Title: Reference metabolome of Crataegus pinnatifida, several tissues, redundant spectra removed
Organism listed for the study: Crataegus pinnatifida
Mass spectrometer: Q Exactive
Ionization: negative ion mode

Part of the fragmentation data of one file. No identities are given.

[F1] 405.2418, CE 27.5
282.7838 (156)  255.0303 (161)  141.9544 (139)  59.0139 (1000)

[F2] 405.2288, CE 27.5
345.2079 (40)  327.1976 (34)  59.0139 (1000)

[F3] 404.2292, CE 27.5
61.9883 (1000)

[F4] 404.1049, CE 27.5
61.9884 (1000)

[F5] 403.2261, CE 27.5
221.1351 (230)  196.8781 (213)  92.1086 (250)  83.0099 (180)  59.0139 (1000)

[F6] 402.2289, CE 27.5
339.2339 (71)  163.1130 (104)  61.9884 (1000)

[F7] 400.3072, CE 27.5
321.5956 (864)  285.3362 (1000)  274.4151 (860)  179.8568 (951)  98.5267 (865)
73.5310 (729)  66.3207 (798)  56.1205 (981)

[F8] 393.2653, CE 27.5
61.9884 (152)  59.0139 (1000)

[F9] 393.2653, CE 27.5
59.0139 (1000)

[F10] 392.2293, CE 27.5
61.9884 (1000)

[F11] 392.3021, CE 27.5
59.0139 (1000)

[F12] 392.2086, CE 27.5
61.9883 (1000)  59.0139 (107)

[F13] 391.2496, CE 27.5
59.0139 (1000)

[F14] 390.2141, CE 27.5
61.9884 (1000)

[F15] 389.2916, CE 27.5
59.0139 (1000)

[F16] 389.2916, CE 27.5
59.0139 (1000)

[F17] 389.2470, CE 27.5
186.6593 (174)  126.4857 (137)  114.3824 (169)  114.3746 (164)  87.9067 (127)
86.6853 (141)  73.4708 (123)  66.0609 (127)  59.0139 (1000)  57.4948 (128)
56.2905 (135)  55.2717 (134)

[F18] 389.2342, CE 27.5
59.0139 (1000)

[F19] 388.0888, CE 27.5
61.9884 (1000)

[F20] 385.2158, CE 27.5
385.2161 (1000)  271.1888 (189)  231.1153 (167)  97.1221 (146)  92.1079 (462)
73.9226 (167)  61.9885 (857)  59.0139 (392)

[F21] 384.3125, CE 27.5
59.0139 (1000)

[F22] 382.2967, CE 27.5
59.0139 (1000)

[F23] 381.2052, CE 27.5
381.2063 (240)  299.2021 (1000)  59.0138 (95)

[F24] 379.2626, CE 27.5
245.0447 (1000)  227.4238 (932)  205.1013 (891)  201.6889 (942)  179.8201 (929)
113.6667 (826)

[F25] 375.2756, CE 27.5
135.5134 (245)  92.1012 (1000)  70.3956 (260)  68.2330 (226)  67.6222 (214)
60.2585 (238)  56.6418 (207)  53.7312 (228)

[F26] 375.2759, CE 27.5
59.0139 (1000)

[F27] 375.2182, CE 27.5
217.0034 (738)  174.9924 (351)  61.9886 (44)  59.0139 (1000)

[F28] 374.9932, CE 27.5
217.0034 (795)  210.9021 (52)  194.9276 (36)  182.1190 (35)  174.9925 (304)
116.9283 (49)  71.9601 (33)  59.0139 (1000)

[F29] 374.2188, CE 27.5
61.9884 (1000)  59.0139 (118)

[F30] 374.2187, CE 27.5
217.0036 (31)  61.9884 (1000)  59.0139 (220)

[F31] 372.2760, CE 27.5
121.9851 (765)  90.9557 (967)  73.0236 (714)  61.9885 (1000)

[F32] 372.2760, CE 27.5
279.1049 (165)  120.8646 (157)  116.9286 (1000)  69.8810 (152)  61.9885 (215)
59.0139 (207)

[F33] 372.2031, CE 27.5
61.9884 (1000)

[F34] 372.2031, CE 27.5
61.9884 (1000)

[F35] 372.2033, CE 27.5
61.9884 (1000)

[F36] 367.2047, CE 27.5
364.1299 (128)  217.0040 (134)  202.9876 (173)  201.8862 (104)  121.0294 (132)
92.1083 (513)  65.9834 (113)  61.9884 (96)  59.0139 (1000)

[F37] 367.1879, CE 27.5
61.9883 (1000)

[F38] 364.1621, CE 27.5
61.9883 (1000)

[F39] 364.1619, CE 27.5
61.9883 (1000)

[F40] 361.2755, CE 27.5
361.2756 (1000)  340.8093 (8)  110.0491 (7)  93.9501 (7)  59.0139 (48)

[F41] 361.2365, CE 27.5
361.2368 (163)  279.2334 (1000)  59.0139 (179)

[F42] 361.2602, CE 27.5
59.0139 (1000)

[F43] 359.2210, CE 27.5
359.2210 (189)  277.2176 (1000)  59.0139 (264)

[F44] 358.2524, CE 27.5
216.0011 (1000)  184.5647 (897)  174.0672 (952)  126.3768 (871)  87.7164 (805)
73.1343 (805)

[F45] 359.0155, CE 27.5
217.0035 (734)  201.0260 (181)  174.9928 (279)  157.0362 (39)  59.0139 (1000)

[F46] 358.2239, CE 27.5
61.9883 (1000)

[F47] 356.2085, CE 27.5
61.9883 (1000)

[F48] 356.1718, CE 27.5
61.9883 (1000)

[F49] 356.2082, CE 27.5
61.9884 (1000)

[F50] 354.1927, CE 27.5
61.9883 (1000)

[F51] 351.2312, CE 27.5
321.2274 (662)  179.9048 (598)  160.0478 (594)  116.9291 (667)  63.9072 (510)
63.9038 (541)  59.0138 (1000)  58.0304 (472)

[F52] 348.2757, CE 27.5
59.0138 (1000)

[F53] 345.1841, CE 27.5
291.1990 (1000)  262.9620 (785)  114.1511 (693)  113.8531 (688)  90.0216 (643)

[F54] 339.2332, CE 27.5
339.2335 (336)  163.1130 (1000)

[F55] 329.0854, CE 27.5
134.0476 (42)  61.9884 (1000)

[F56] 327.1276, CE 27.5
120.9966 (1000)

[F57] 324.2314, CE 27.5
196.4892 (726)  196.4701 (818)  156.7433 (794)  132.7164 (900)  91.8019 (702)
89.1604 (686)  85.1745 (806)  81.1257 (777)  59.0141 (1000)  50.8005 (595)

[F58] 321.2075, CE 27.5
321.2078 (449)  59.0139 (1000)

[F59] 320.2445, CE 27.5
59.0139 (1000)

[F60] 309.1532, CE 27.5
309.1523 (65)  180.0430 (1000)  179.0176 (84)  148.0532 (486)

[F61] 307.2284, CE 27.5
307.2285 (1000)  116.9288 (6)  61.9884 (17)  59.0139 (6)

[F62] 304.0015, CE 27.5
203.9998 (32)  203.0226 (55)  202.0276 (44)  162.0163 (40)  161.9896 (188)
161.0121 (193)  160.0166 (211)  159.0150 (101)  119.0020 (49)  118.0057 (46)
117.0223 (31)  61.9884 (1000)  60.0173 (66)  59.0139 (676)

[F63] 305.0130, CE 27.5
112.9857 (993)  111.0202 (380)  96.9696 (107)  78.9591 (107)  68.9958 (1000)

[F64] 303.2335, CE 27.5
303.2332 (1000)  250.7634 (26)  92.1070 (31)  91.0193 (31)  61.9885 (28)

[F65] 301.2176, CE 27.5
301.2178 (1000)  139.0025 (13)  138.8688 (12)  136.1438 (11)  133.9106 (10)
96.0032 (12)  59.0140 (10)  54.9706 (9)

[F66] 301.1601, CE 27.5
301.1602 (1000)  286.1365 (20)  252.3104 (5)  59.0139 (5)

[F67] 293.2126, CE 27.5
293.2128 (1000)  247.2079 (14)  236.1059 (19)  221.1544 (63)  220.1475 (21)
191.1799 (26)  153.1286 (18)  139.1131 (36)  96.9601 (401)

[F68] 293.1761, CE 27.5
293.1761 (85)  236.1057 (530)  221.1549 (1000)  220.1472 (579)  205.1237 (98)
192.1158 (75)  177.0921 (63)  71.0138 (42)

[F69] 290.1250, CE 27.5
61.9883 (1000)

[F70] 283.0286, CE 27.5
201.0257 (645)  159.0152 (69)  157.0355 (58)  59.0138 (1000)

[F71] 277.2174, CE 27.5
277.2177 (1000)  240.3943 (16)  226.6696 (17)  210.6814 (14)  206.6139 (15)
106.6611 (15)  80.9993 (15)  80.2631 (15)  65.2789 (15)  52.8589 (14)

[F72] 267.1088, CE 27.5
59.0139 (1000)

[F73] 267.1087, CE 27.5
59.0139 (1000)

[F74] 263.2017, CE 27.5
263.2020 (1000)  180.8350 (14)  172.8642 (14)  85.0781 (17)  67.9109 (12)
59.0141 (14)  58.9732 (13)  51.9106 (13)

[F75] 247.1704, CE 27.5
247.1705 (1000)  231.1390 (8)

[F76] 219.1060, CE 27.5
59.0139 (1000)

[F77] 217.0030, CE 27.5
217.0032 (216)  174.9925 (267)  132.9824 (40)  59.0139 (1000)

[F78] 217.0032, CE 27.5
217.0032 (228)  174.9927 (274)  132.9818 (38)  59.0139 (1000)

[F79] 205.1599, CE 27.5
205.1601 (1000)  189.1298 (13)  59.0595 (5)

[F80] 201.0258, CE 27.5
201.0261 (165)  157.0361 (35)  59.0139 (1000)

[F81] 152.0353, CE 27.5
152.0354 (1000)  122.0374 (440)

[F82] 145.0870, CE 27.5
145.0871 (183)  59.0138 (1000)

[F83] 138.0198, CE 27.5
138.0198 (1000)  108.0219 (469)

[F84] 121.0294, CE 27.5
121.0295 (1000)  72.7065 (19)  68.8315 (16)  66.8526 (18)  56.8980 (16)

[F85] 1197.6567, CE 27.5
515.3021 (448)  498.2940 (31)  497.2919 (1000)  481.2604 (45)  337.1819 (37)
225.0921 (39)

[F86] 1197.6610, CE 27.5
515.3016 (532)  497.2920 (1000)  481.2612 (34)  225.0919 (34)

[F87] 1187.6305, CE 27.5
794.1232 (81)  611.3027 (1000)  515.3018 (390)  497.2920 (542)  326.0215 (64)
88.9904 (54)

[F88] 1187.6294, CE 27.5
611.3040 (1000)  515.3038 (119)  497.2922 (241)  351.8557 (152)  191.0575 (199)
164.1351 (126)  139.1842 (113)  128.0375 (113)  91.9387 (110)

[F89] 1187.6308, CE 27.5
788.9165 (232)  611.2995 (831)  515.3025 (435)  497.2919 (1000)  493.3169 (237)
481.7075 (226)  465.4051 (223)  455.7703 (211)  416.9762 (253)  303.7223 (217)
259.7291 (233)  191.0563 (291)  183.0858 (214)  96.9603 (335)

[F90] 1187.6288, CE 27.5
1129.1703 (47)  1066.1096 (42)  615.5884 (43)  611.3008 (1000)  515.3024 (424)
497.2928 (673)  445.8552 (43)  429.2450 (41)  152.8096 (40)  136.8248 (43)
92.1012 (138)

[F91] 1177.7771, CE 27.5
721.4176 (102)  455.3541 (1000)  277.2175 (140)  207.1025 (59)
